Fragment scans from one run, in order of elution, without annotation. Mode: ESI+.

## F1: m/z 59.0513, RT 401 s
41.0412,9
42.0131,11
43.0198,100
44.0283,11
59.0498,7

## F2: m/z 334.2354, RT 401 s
77.0397,2
80.0532,10
246.1460,9
334.2339,100

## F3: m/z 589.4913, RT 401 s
83.0518,5
95.0902,5
109.1032,16
261.2249,4
277.2200,21
279.2282,54
292.1999,9
292.2191,40
292.2312,15
294.2414,100
296.2574,92
320.2635,53
321.2767,13
580.3431,30
580.3669,12

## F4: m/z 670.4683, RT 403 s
121.0980,10
245.2317,19
263.2335,39
280.2634,100
298.2598,5
298.2733,16
635.4317,53

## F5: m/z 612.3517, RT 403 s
75.0446,15
107.0476,43
117.0900,15
121.0641,11
133.0644,22
147.0764,23
149.0898,7
163.0714,47
173.1092,5
177.0911,14
181.0829,15
189.0908,5
193.0777,6
193.0904,8
223.1297,100
279.2307,10
280.2469,15
280.2690,7
291.1409,7
316.2192,41
317.2293,26
318.2343,16
318.2521,11
318.3000,18
319.2421,21
319.2544,19
334.2392,7
343.1491,15
357.0730,11
612.3517,56

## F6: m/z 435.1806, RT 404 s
133.0639,10
145.0619,10
171.0853,11
189.0882,56
200.0809,3
203.1070,9
213.0830,12
215.1084,15
235.0983,29
333.2639,15
435.1778,100

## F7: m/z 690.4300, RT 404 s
318.2361,37
320.2483,5
350.2306,4
393.2063,4
395.1785,100
395.2198,4
395.2549,6
410.1463,6
637.4033,6

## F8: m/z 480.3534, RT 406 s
81.0689,7
95.0885,11
107.0516,6
121.1011,4
147.0827,5
151.1462,12
233.2232,6
251.2384,9
297.2306,27
318.2452,10
353.2606,40
353.2736,7
371.2711,36
445.3072,100

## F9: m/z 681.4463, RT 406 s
69.0780,2
100.1122,2
121.1003,7
149.1299,5
199.1385,3
213.1547,12
229.1279,6
245.2311,6
280.2666,27
296.2586,3
319.2463,4
381.3861,18
483.3112,18
645.6216,10
653.4673,16
663.6489,31
681.4409,100

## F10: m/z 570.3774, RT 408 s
86.0989,7
107.0469,9
119.0506,9
133.0647,7
147.0804,7
161.0919,61
203.1039,74
221.1131,57
238.1425,17
277.1801,100
294.2024,5
294.2145,7
320.2560,7
570.3693,24

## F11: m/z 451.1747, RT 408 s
65.0391,3
91.0533,3
107.0456,8
119.0833,12
120.0898,9
133.0641,14
134.0703,19
143.0952,9
147.0444,12
147.0847,9
175.0391,11
175.0724,2
181.0820,10
182.0898,7
201.0900,34
203.1025,43
215.0741,3
216.1089,3
223.1271,8
233.0812,44
239.0752,6
261.0719,15
391.0987,14
433.1538,30
433.2317,15
451.1729,100

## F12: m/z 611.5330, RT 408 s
81.0712,8
95.0850,7
123.1155,4
147.1153,5
151.1458,6
165.1682,6
175.1514,18
177.1652,4
245.2266,27
263.2397,38
279.2365,13
280.2636,100
281.2687,14
296.2436,5
296.2602,13
297.2574,10
298.2584,6
316.2251,74
318.2416,85
357.0675,6
438.3651,5

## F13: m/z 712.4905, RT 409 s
283.2303,8
296.2581,11
384.2483,5
415.1860,8
483.3132,8
582.3827,8
596.4042,19
667.4586,10
695.4698,100

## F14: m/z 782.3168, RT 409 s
201.1661,7
280.2627,31
296.2614,24
365.1436,4
485.3395,46
543.2245,22
609.1949,43
609.2165,34
726.2151,12
733.2521,100
733.2739,82

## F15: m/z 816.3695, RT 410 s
145.0689,7
159.0777,2
163.0736,13
177.0901,3
309.0766,15
319.2167,5
319.2394,20
320.2368,13
320.2566,54
320.2777,4
325.1535,5
469.2044,9
519.1566,9
519.3995,7
563.1699,5
781.3342,11
816.3737,100

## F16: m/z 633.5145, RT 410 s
248.1577,16
251.2394,9
262.1802,26
279.2320,64
296.2531,66
318.2351,29
319.2393,15
320.2532,100
321.2572,24
335.2212,11
336.2270,69
336.2473,53
338.2564,11

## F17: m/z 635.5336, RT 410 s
173.1315,4
179.1434,9
184.1357,6
237.1492,11
245.2121,7
245.2345,11
263.2362,29
275.2317,5
280.2624,100
296.2556,8
303.2320,19
320.2602,17
321.2437,42
336.2384,6
338.2646,76
338.2939,4
557.2977,6

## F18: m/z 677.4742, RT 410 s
318.2119,9
334.2079,72
380.2118,100
380.2783,4
382.2299,29
631.4501,21
677.4717,19

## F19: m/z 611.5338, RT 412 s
245.2257,11
263.2364,18
279.2329,4
280.2627,75
281.2667,8
296.2569,5
316.2232,100
318.2394,51

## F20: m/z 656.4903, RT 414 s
57.0339,6
81.0630,7
99.0807,7
115.0737,8
135.1166,6
157.1154,12
215.1644,14
279.2285,12
318.2341,30
656.4984,100

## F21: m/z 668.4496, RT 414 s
95.0865,4
161.1313,5
217.1947,14
235.2028,29
279.2324,40
280.2580,4
281.1026,9
296.2585,100
297.2565,5
309.2505,6
318.2501,5
327.2625,7
334.2084,11
335.2071,9
371.1548,7
632.3875,6
633.3610,11

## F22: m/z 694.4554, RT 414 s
95.0868,6
119.0877,4
123.1156,7
136.0615,7
175.1483,5
263.1254,23
296.2523,19
296.2671,11
334.2065,9
350.2032,15
381.2237,8
395.1851,16
397.2012,100
399.2415,20
399.2500,8
677.2844,5
677.4553,11

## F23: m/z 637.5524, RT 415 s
279.2324,37
280.2450,7
296.2577,100
297.2619,24
307.2676,6
318.2458,5
324.2983,8
341.3302,8
342.2989,8
619.4761,7

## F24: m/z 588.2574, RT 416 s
83.0501,29
101.0599,21
101.0660,7
163.0796,4
209.0957,10
227.0882,42
245.1043,16
296.2456,12
318.2339,50
318.2482,100
320.2532,56
334.2068,6
343.1640,19
553.3712,33
570.3585,100
570.4175,8
579.3342,8
579.3699,42
588.2567,34

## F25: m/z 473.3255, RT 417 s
107.0839,5
121.0981,11
133.0955,6
243.1721,16
259.2004,16
455.3022,54
473.3236,100

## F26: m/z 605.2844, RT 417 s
55.0548,10
83.0500,96
84.0515,4
99.0802,9
101.0597,17
127.0386,13
209.0776,23
227.0914,100
243.1198,12
245.1033,83
246.1115,6
296.2562,16
296.2687,6
309.1448,13
318.2331,28
327.1442,63
329.1201,4
343.1728,44
353.1257,7
425.2081,5
425.3508,10
453.1589,5
471.1873,13
489.1783,16
489.2043,15
489.2142,5
490.1971,8
507.2074,8
587.2966,24

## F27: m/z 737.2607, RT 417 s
137.0614,13
165.0538,10
219.0904,9
221.1145,14
235.1005,9
273.0729,8
285.0784,8
295.0617,5
296.2560,7
311.0556,44
315.0759,14
318.2482,11
329.0621,14
339.1266,8
341.1348,8
343.0838,15
367.1180,45
367.1721,8
371.1404,15
395.1106,8
397.1202,9
397.1317,45
417.0972,13
440.2021,6
529.1450,9
595.1078,10
613.1144,12
613.1494,21
625.1288,42
663.1915,8
681.1649,8
681.1932,97
705.2253,5
719.1832,5
719.2742,5
737.2502,100

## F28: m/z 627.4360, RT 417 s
133.0668,11
163.0769,11
245.2348,12
263.2354,18
279.2370,6
280.2605,100
296.2569,14
297.2590,12
298.2549,4
312.2820,4
318.2425,9
330.1683,21
330.2024,6
330.2832,5
330.2977,5

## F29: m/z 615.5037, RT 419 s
318.2409,100
319.2430,14
320.2560,18

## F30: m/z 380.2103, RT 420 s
102.1301,6
314.1809,5
316.2171,13
324.0843,8
332.1879,8
332.2007,9
334.2028,100

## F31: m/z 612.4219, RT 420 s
72.0838,4
86.0906,7
121.0592,10
133.0625,20
145.0645,12
163.0749,8
168.1382,6
199.1759,9
219.0991,7
227.1743,5
263.2327,15
267.9948,5
279.2246,30
280.2571,13
280.2763,5
281.2601,31
297.2533,5
316.2223,25
317.2284,4
318.2424,100
319.2375,4
334.2131,22
357.0745,12
595.3907,8
603.9222,18
604.3976,16
604.4147,12

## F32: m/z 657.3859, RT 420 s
135.1134,1
245.1887,5
261.2241,3
280.2634,4
296.2555,18
297.2672,8
318.2424,1
319.2328,5
320.2477,3
320.2558,2
334.1996,1
360.2408,4
360.2606,1
360.2848,1
362.2623,15
501.2374,3
537.3464,4
597.3659,3
597.3829,7
622.3990,3
622.4694,1
657.3857,100

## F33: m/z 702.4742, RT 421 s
105.0684,5
149.1364,8
153.0562,7
165.0556,12
189.0803,4
191.1129,9
219.0960,6
221.1177,25
245.2176,5
263.2368,14
279.2240,5
280.2623,35
286.1231,5
318.2374,9
352.2920,15
367.1525,51
384.3190,10
385.3303,12
401.3174,6
402.3509,6
407.2358,6
407.2755,9
407.3812,6
421.2011,100
423.2150,62
423.2459,5
432.3201,7
573.3235,8
578.3397,8
601.3910,8
633.4185,13
646.4048,48
646.4362,22
666.6017,81
667.6174,5
684.6031,11

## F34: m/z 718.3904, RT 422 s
149.0242,20
191.1046,19
205.0845,16
221.1191,12
279.1579,39
279.2311,9
296.2584,24
367.1503,22
423.2155,100

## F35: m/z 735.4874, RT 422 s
261.2144,5
278.2467,16
279.2346,25
296.2599,100
352.2862,4
423.2133,7
735.4807,6

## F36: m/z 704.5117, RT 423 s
89.0582,10
133.0849,4
185.1842,5
229.2100,10
318.2397,16
323.1292,12
351.1253,3
365.1322,6
409.1979,7
409.2865,14
704.5213,100

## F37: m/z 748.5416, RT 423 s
69.0362,39
89.0577,4
89.0633,13
133.0690,11
145.0553,29
155.0728,100
296.2608,16
327.1443,26

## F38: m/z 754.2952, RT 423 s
85.0663,1
133.0832,5
134.0892,5
281.0965,2
297.2365,4
367.1436,6
424.2032,2
737.4657,11
754.2966,100

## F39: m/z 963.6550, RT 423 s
327.2031,1
367.1484,3
666.4649,4
850.5650,13
850.6193,8
935.6745,13
963.6429,100

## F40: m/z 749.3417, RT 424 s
69.0356,44
155.0690,100
156.0742,5
173.0781,5
241.1077,42
259.1181,8
327.1418,31
345.1508,20
362.1856,6
413.1891,4
431.1850,36
435.1604,6
499.2190,20
517.2103,5
517.2367,13
603.2552,16
603.2960,9
671.2775,6
671.2885,9
693.2002,8
717.2398,21
724.3298,8
740.8370,8
749.3351,27

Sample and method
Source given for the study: unidentified soil organisms
Acquired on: TripleTOF 5600
Method: positive mode, TripleTOF 5600
Material: soil
Title: Nitrogen deposition soil samples
